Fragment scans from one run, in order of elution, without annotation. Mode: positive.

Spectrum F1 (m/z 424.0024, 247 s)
dominant, >70% at m/z 190.031.
minor, 10-30% at m/z 115.041,154.972,154.997,163.022,191.038,199.032,218.026,219.027,260.096,273.064,293.177,307.064,385.112.
trace, <10% at m/z 178.052,207.208,224.913,244.086,360.838.

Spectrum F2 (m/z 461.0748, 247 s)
dominant, >70% at m/z 103.950,188.147,213.100,214.099,254.957,446.174,450.789.
major, 30-70% at m/z 98.979,191.030,192.947,197.082,226.912,264.004,274.160,300.101,318.102,377.077,396.022,456.036.
minor, 10-30% at m/z 204.055,455.063,459.097.

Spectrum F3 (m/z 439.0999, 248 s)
dominant, >70% at m/z 217.098,288.171.
minor, 10-30% at m/z 160.076,174.093,189.101,218.100,235.106,289.174.
trace, <10% at m/z 132.043,134.059,146.059,148.074,158.057,159.070,161.081,172.075,190.103,191.117,219.105,236.110,288.042,290.171.

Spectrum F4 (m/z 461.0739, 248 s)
dominant, >70% at m/z 213.099.
major, 30-70% at m/z 214.106.
minor, 10-30% at m/z 106.022,112.965,204.792,213.223,231.110,235.265,269.099,269.765,271.110,296.221,309.178,311.155,320.913,345.116,347.089,365.332,422.750,444.842,459.157,459.225.

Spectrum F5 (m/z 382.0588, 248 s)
dominant, >70% at m/z 146.023,160.072,217.101.
major, 30-70% at m/z 174.088,189.098,191.110.
minor, 10-30% at m/z 122.064,128.059,133.051,145.979,146.059,146.083,148.074,156.079,158.060,159.067,217.041,247.093,284.951,295.184,336.132,354.170.

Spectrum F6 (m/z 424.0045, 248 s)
dominant, >70% at m/z 190.033.
minor, 10-30% at m/z 108.111,135.055,136.933,146.066,158.972,187.054,191.033,202.104,243.934,258.810,300.895,333.218,352.722,360.906.
trace, <10% at m/z 281.231,292.166,316.850,390.033.

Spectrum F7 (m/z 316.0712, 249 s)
dominant, >70% at m/z 217.099.
major, 30-70% at m/z 101.065,105.114,130.995,146.923,160.073,194.915,208.104,243.912,261.133,279.162,288.162.
minor, 10-30% at m/z 190.906,218.889,219.137,291.088.

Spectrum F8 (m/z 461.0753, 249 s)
dominant, >70% at m/z 213.100.
minor, 10-30% at m/z 214.099,231.116,271.100,310.148.
trace, <10% at m/z 119.083,142.067,168.036,193.129,212.103,213.051,241.098,248.107,257.083,265.977,311.162,334.659,349.801,383.691,427.243,458.731,459.204.

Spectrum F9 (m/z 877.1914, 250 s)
dominant, >70% at m/z 288.171.
major, 30-70% at m/z 316.165.
minor, 10-30% at m/z 317.170,439.236,440.235,461.217,462.225.
trace, <10% at m/z 132.088,190.052,213.101,216.903,235.112,249.130,290.179,306.089,328.083,332.913,409.954,413.127,436.195,444.217,456.210.

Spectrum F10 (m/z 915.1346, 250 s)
dominant, >70% at m/z 477.188.
major, 30-70% at m/z 478.199,479.198.
minor, 10-30% at m/z 175.994,258.020,333.916,362.091,440.258,448.059,448.839,460.262,461.213,462.267,462.699,463.213,480.186,497.169,644.826,706.773,755.868,787.659,874.755.

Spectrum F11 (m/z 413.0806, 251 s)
dominant, >70% at m/z 241.086.
major, 30-70% at m/z 326.138.
minor, 10-30% at m/z 213.087,242.087,327.140.
trace, <10% at m/z 114.089,138.163,152.922,154.071,185.097,197.102,214.063,214.092,228.076,241.030,242.155,251.871,255.101,256.099,282.113,283.095,284.100.

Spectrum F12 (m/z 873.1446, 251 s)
dominant, >70% at m/z 461.216.
minor, 10-30% at m/z 288.170,316.162,462.219.
trace, <10% at m/z 188.071,191.115,213.101,222.072,231.116,270.845,289.169,297.256,310.116,317.181,375.035,381.962,405.958,439.222,441.779,461.339,463.223,645.948.

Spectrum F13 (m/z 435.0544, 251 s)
dominant, >70% at m/z 217.097,288.170.
minor, 10-30% at m/z 146.061,160.076,174.091,189.101,235.108.
trace, <10% at m/z 132.045,133.060,134.061,135.053,144.908,148.078,153.965,172.074,174.022,191.119,216.112,219.110,238.029,257.101,288.128.

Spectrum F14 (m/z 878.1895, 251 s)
dominant, >70% at m/z 288.168.
major, 30-70% at m/z 316.167,461.217.
minor, 10-30% at m/z 289.170,439.229,462.216,463.219.
trace, <10% at m/z 146.904,174.201,185.893,188.054,212.117,217.096,235.101,236.099,249.114,290.172,315.852,317.162,435.202,442.540,649.306.

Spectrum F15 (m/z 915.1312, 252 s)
dominant, >70% at m/z 461.213,477.187.
major, 30-70% at m/z 462.218,478.182.
minor, 10-30% at m/z 137.075,241.076,252.313,462.146,463.219,464.221,749.522.
trace, <10% at m/z 181.942,344.055,402.089,434.858,474.124,475.114,476.747,536.697,634.797,670.776,694.303.

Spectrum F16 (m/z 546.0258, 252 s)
dominant, >70% at m/z 461.216.
major, 30-70% at m/z 213.099,214.008,222.122,291.108,296.019,329.244,343.088,358.275,366.870,422.807,434.090,442.980,498.132,499.141,544.336.
minor, 10-30% at m/z 164.941,253.037,310.162,342.845,366.169,462.217.

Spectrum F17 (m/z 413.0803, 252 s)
dominant, >70% at m/z 241.085.
major, 30-70% at m/z 242.089,326.138.
minor, 10-30% at m/z 213.091,255.099,256.107,283.098,327.140.
trace, <10% at m/z 111.956,112.103,131.129,132.150,157.100,163.060,169.206,183.112,206.216,214.098,218.986,282.117,284.100,323.062.

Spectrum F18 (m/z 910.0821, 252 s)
dominant, >70% at m/z 461.214.
major, 30-70% at m/z 462.218.
minor, 10-30% at m/z 472.134.
trace, <10% at m/z 163.913,172.111,213.098,231.112,326.204,343.047,344.040,345.057,370.807,372.052,372.438,394.938,408.299,414.196,463.220,473.134,474.129,477.194,495.142.

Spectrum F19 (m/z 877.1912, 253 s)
dominant, >70% at m/z 288.170.
major, 30-70% at m/z 316.166.
minor, 10-30% at m/z 289.171,439.234,461.216.
trace, <10% at m/z 109.952,141.834,147.068,183.206,191.116,217.097,218.106,219.093,235.105,288.076,292.083,317.017,317.168,440.234,462.217,463.227,464.228.

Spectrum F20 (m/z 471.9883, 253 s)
dominant, >70% at m/z 343.055.
major, 30-70% at m/z 255.119,288.172.
minor, 10-30% at m/z 124.075,143.100,154.025,176.959,198.028,199.956,217.093,217.995,235.101,258.020,273.060,273.116,290.171,296.060,306.158,344.061,345.045,396.093,409.418.

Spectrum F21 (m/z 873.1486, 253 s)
dominant, >70% at m/z 288.170.
major, 30-70% at m/z 316.166,461.216.
minor, 10-30% at m/z 217.096,289.177,439.236,462.218.
trace, <10% at m/z 108.850,150.101,213.098,218.100,232.219,288.037,288.980,317.165,351.161,432.003,435.183,440.232,460.150,463.227,822.841.

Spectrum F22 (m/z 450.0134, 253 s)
dominant, >70% at m/z 190.032.
minor, 10-30% at m/z 102.093,191.034.
trace, <10% at m/z 97.038,132.042,135.023,135.085,146.061,162.033,163.039,167.824,181.041,192.033,218.024,219.033,220.952,238.121,273.076,274.057,325.245,384.116,432.140.

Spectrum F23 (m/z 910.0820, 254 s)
dominant, >70% at m/z 461.215.
minor, 10-30% at m/z 462.217,472.133.
trace, <10% at m/z 213.099,271.096,343.057,371.050,461.123,463.219,464.213,473.135,474.126,476.117,477.184.

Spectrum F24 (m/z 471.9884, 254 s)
dominant, >70% at m/z 343.054.
major, 30-70% at m/z 344.057.
minor, 10-30% at m/z 139.893,154.044,204.038,215.937,229.030,242.112,255.109,272.099,280.947,288.174,295.046,303.112,311.298,338.064,344.099,345.055,349.124,388.157,424.119,448.152.

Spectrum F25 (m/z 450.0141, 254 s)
dominant, >70% at m/z 190.031.
minor, 10-30% at m/z 102.092,191.036,218.024.
trace, <10% at m/z 96.084,103.096,124.137,140.071,140.107,146.059,147.046,162.034,163.020,166.083,188.193,190.078,192.029,201.123,219.028,220.020,273.071,274.070.

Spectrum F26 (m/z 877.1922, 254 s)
dominant, >70% at m/z 288.170,316.162.
major, 30-70% at m/z 439.234,461.220.
minor, 10-30% at m/z 113.068,192.118,217.097,247.926,260.738,274.905,289.173,317.163,440.223,462.245,472.119,477.182,574.026,607.042,802.090.
trace, <10% at m/z 134.178,318.162,457.907.

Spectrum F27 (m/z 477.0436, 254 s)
dominant, >70% at m/z 474.131.
major, 30-70% at m/z 272.093,303.116,331.115,345.054,346.053,386.268,388.160,389.168,475.245.
minor, 10-30% at m/z 175.085,229.075,245.071,281.077,322.140,332.116,347.037,350.121,374.053,389.178,461.218,475.136.

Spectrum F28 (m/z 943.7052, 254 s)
dominant, >70% at m/z 461.212,472.142.
major, 30-70% at m/z 213.097,426.239,441.143,463.208,773.025.
minor, 10-30% at m/z 274.928,344.048,458.129,462.217,472.104,473.133,474.733,489.763,570.683,612.344,674.001,677.748,742.857,835.524,875.508.

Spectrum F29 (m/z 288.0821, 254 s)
dominant, >70% at m/z 191.082.
major, 30-70% at m/z 99.965,132.045,139.996,146.073,148.074,158.060,160.073,163.004,171.998,190.112,191.033,207.043,217.102,245.153,247.027,247.070,257.103,272.071,278.025.
minor, 10-30% at m/z 172.077,265.081.

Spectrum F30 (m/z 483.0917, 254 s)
dominant, >70% at m/z 121.065,132.079.
minor, 10-30% at m/z 102.092,112.126,130.066,133.083,159.096,166.055,171.123,184.007,187.085,187.111,188.087,200.086,203.095,250.117,263.144,288.168,302.138,316.147,318.155,376.022.

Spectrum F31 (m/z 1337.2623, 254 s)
dominant, >70% at m/z 461.215,472.134.
major, 30-70% at m/z 462.215,473.144,477.199.
minor, 10-30% at m/z 280.080,408.902,430.895,433.953,436.245,442.670,474.148,851.518,916.143,954.925,988.925,1025.955,1142.108,1224.686.
trace, <10% at m/z 295.865,461.291,500.525.

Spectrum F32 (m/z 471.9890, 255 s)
dominant, >70% at m/z 343.053.
minor, 10-30% at m/z 295.047,344.057,345.051,371.053,454.118.
trace, <10% at m/z 120.051,147.048,177.031,190.036,195.020,240.010,243.098,254.090,255.109,296.051,307.221,309.937,347.972,373.035,405.092,430.920.

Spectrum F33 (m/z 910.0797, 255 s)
dominant, >70% at m/z 461.214.
major, 30-70% at m/z 462.218.
minor, 10-30% at m/z 472.137.
trace, <10% at m/z 130.112,153.844,165.013,213.100,226.935,278.952,310.810,330.984,343.032,343.056,344.059,459.147,462.160,471.076,473.139,473.203,474.133,474.144,698.884.

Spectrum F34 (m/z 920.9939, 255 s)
dominant, >70% at m/z 472.132.
minor, 10-30% at m/z 473.136,474.130,789.988.
trace, <10% at m/z 319.935,321.931,343.056,351.653,362.928,381.087,422.704,433.941,444.074,565.955,566.947,566.977,616.206,657.967,677.986,790.990,803.375,808.018.

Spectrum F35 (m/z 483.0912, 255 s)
dominant, >70% at m/z 121.064,187.084.
major, 30-70% at m/z 103.033,118.088,132.082,132.106,134.062,236.114,242.013,250.139,254.020,258.109,273.142,276.121,307.116,307.158,309.034,320.891,403.955,481.247.
minor, 10-30% at m/z 132.045,158.064.

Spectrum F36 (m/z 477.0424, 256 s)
dominant, >70% at m/z 303.118,345.046.
major, 30-70% at m/z 101.969,132.058,149.100,161.962,173.076,184.072,190.104,191.033,194.193,200.075,229.027,257.100,258.112,294.958,321.127,346.042,388.161,412.169,439.481,474.136.

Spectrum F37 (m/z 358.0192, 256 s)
dominant, >70% at m/z 215.068.
major, 30-70% at m/z 121.015,127.054,128.068,173.068,185.054,187.073,202.064,203.069,229.027,271.949,282.045,284.128,312.121.
minor, 10-30% at m/z 98.062,156.921,197.023,202.189,213.002,227.064,337.164.
trace, <10% at m/z 270.992.

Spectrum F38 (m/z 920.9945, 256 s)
dominant, >70% at m/z 472.132.
minor, 10-30% at m/z 343.054,371.049,473.136,474.129.
trace, <10% at m/z 232.941,236.958,247.931,321.934,344.060,433.951,472.285,473.043,475.135,563.967,565.960,566.954,675.984,677.973,789.994,790.996,807.992.

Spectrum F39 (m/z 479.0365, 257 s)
dominant, >70% at m/z 146.062.
major, 30-70% at m/z 160.080,162.064,186.051,203.074,205.088,231.102.
minor, 10-30% at m/z 132.008,146.097,162.101,174.087,175.100,185.080,189.095,201.098,204.060,205.215,213.094,229.099,333.062,433.181,477.116.

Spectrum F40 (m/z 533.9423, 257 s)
dominant, >70% at m/z 488.097,489.092.
major, 30-70% at m/z 139.998,174.017,185.064,186.040,189.041,208.017,243.123,263.076,298.868,304.037,309.016,334.105,343.021,380.124,414.083,437.484,442.113,460.082,472.135,506.132.

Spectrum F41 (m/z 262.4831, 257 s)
dominant, >70% at m/z 132.046,168.104.
major, 30-70% at m/z 112.075,126.951,140.029,142.074,147.967,155.030,159.037,164.015,165.105,169.992,173.964,174.022,185.023,193.104,214.051,220.036,226.055,227.992,241.057,257.994.

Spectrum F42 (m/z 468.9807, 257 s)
dominant, >70% at m/z 343.054.
minor, 10-30% at m/z 255.112,295.048,371.048.
trace, <10% at m/z 110.083,124.069,179.062,190.031,229.998,232.768,240.233,258.023,281.088,343.133,344.055,350.941,389.080,404.079,405.081,416.893,432.136,439.143.

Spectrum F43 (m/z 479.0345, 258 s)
dominant, >70% at m/z 146.040.
major, 30-70% at m/z 162.031,204.038,205.054.
minor, 10-30% at m/z 120.145,131.076,154.002,158.032,159.053,170.036,171.041,175.087,182.068,184.047,186.027,188.050,189.057,203.084,206.056,206.909,231.066,232.063.

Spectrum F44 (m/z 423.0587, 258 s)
dominant, >70% at m/z 102.075,186.026,198.865,254.059,265.052,269.108,286.069,288.140,293.011,319.174,327.851,337.155,343.695,408.108,416.045.
major, 30-70% at m/z 116.968,141.084,190.013,250.897,344.097,383.736,405.201.

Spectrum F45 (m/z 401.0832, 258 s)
dominant, >70% at m/z 217.053.
major, 30-70% at m/z 259.063.
minor, 10-30% at m/z 157.047,158.051,173.068,174.046,175.051,189.065,205.210,217.109,218.064,231.069,232.072,233.041,247.034,254.033,261.066,290.102,305.842,325.032,345.964.
trace, <10% at m/z 132.027.

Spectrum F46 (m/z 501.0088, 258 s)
dominant, >70% at m/z 299.040.
major, 30-70% at m/z 146.037,158.828,158.941,166.020,185.126,189.999,198.038,205.053,219.936,244.037,254.865,289.154,312.930,333.020,374.957,382.930,472.057,484.990.
minor, 10-30% at m/z 197.036,243.034,488.010.

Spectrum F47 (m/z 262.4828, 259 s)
dominant, >70% at m/z 132.027,212.031.
major, 30-70% at m/z 105.054,105.978,115.935,116.034,120.962,140.093,146.034,147.979,150.989,156.009,162.993,163.021,171.994,184.005,194.017,201.991,208.076,208.771,227.046,244.990.

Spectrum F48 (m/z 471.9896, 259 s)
dominant, >70% at m/z 343.003.
minor, 10-30% at m/z 295.009,344.007,344.999,370.996.
trace, <10% at m/z 190.004,197.011,255.075,265.056,293.011,296.003,331.254,340.019,341.031,346.004,348.846,372.985,375.027,388.999,389.998,401.815,439.093.

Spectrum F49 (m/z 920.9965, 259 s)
dominant, >70% at m/z 472.064.
minor, 10-30% at m/z 343.004,473.067.
trace, <10% at m/z 344.005,345.001,370.992,371.994,474.062,475.062,565.880,789.871.

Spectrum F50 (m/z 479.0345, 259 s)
dominant, >70% at m/z 146.038.
major, 30-70% at m/z 162.031,204.034,205.056,231.069.
minor, 10-30% at m/z 130.059,135.061,147.098,148.048,158.036,170.033,173.056,174.066,175.058,175.087,184.046,186.030,186.064,201.077,203.082,230.068,433.110.

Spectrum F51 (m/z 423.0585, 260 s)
dominant, >70% at m/z 101.080,207.087,231.936,310.054,420.440.
major, 30-70% at m/z 100.986,134.035,148.050,163.021,191.093,192.062,205.065,228.130,235.062,265.058,288.136,308.964,335.123,363.717,394.963,408.107,421.196.

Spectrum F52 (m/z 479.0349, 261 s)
dominant, >70% at m/z 146.060.
major, 30-70% at m/z 186.090,204.067,205.084,231.102.
minor, 10-30% at m/z 134.061,158.061,159.076,160.075,162.055,171.068,174.086,175.085,184.073,186.054,187.072,201.103,203.066,203.109,232.104.
trace, <10% at m/z 206.087,230.106.

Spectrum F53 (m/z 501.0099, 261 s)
dominant, >70% at m/z 299.089.
major, 30-70% at m/z 107.088,154.126,181.041,183.058,188.081,190.041,197.068,199.051,202.013,204.064,225.041,225.137,226.052,231.043,232.094,243.067,257.940,301.088,315.056,346.099,443.474.

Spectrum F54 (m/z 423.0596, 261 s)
dominant, >70% at m/z 140.975,217.093,219.092,249.055,288.195,420.175.
major, 30-70% at m/z 146.025,150.022,220.018,238.982,243.961,265.088,279.324,323.062,350.140,357.123,419.364,421.094.
minor, 10-30% at m/z 186.181.

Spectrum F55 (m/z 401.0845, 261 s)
dominant, >70% at m/z 217.085.
major, 30-70% at m/z 218.090.
minor, 10-30% at m/z 143.053,158.077,170.956,173.081,189.016,192.057,231.098,239.127,259.097,276.216,321.212,338.983.
trace, <10% at m/z 126.089,217.196,217.275,221.061.

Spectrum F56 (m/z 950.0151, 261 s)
dominant, >70% at m/z 472.131.
minor, 10-30% at m/z 343.052,473.136,474.123.
trace, <10% at m/z 124.066,226.133,267.110,344.048,346.911,363.292,373.033,383.079,390.198,396.105,411.155,472.459,473.060,475.128,477.142,507.208,532.872,814.123.

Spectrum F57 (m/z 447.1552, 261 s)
dominant, >70% at m/z 190.032.
minor, 10-30% at m/z 102.091,218.028.
trace, <10% at m/z 132.046,140.819,146.056,146.916,159.069,162.035,189.816,189.906,189.999,191.035,197.082,201.069,219.048,264.317,273.068,274.084,321.077,432.138,445.283.

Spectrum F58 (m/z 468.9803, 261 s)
dominant, >70% at m/z 343.053.
minor, 10-30% at m/z 371.047.
trace, <10% at m/z 104.056,112.071,155.992,193.046,195.020,223.173,258.012,264.049,266.012,284.024,295.054,297.064,338.089,340.965,344.058,361.040,372.073,405.091,426.153,434.142.

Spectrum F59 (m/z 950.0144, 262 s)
dominant, >70% at m/z 472.133.
major, 30-70% at m/z 473.136.
minor, 10-30% at m/z 371.046,474.123.
trace, <10% at m/z 204.061,240.896,293.937,295.680,301.672,335.048,340.252,344.047,345.067,347.067,347.196,371.078,395.895,492.131,540.743,738.356,742.228,751.589.

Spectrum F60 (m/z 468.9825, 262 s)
dominant, >70% at m/z 343.054.
minor, 10-30% at m/z 190.033,344.057.
trace, <10% at m/z 112.073,139.023,144.980,172.035,181.041,201.022,205.014,233.066,241.066,248.076,255.105,298.053,300.235,341.094,371.045,375.066,389.057,424.126,433.133.

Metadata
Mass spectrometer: maXis
This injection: method: Bruker maXis qTOF, positive ESI, C18 reversed phase LC-MS/MS; run type: standard; material: natural product library compound MLS001075556
Project: NIH Natural Products Library
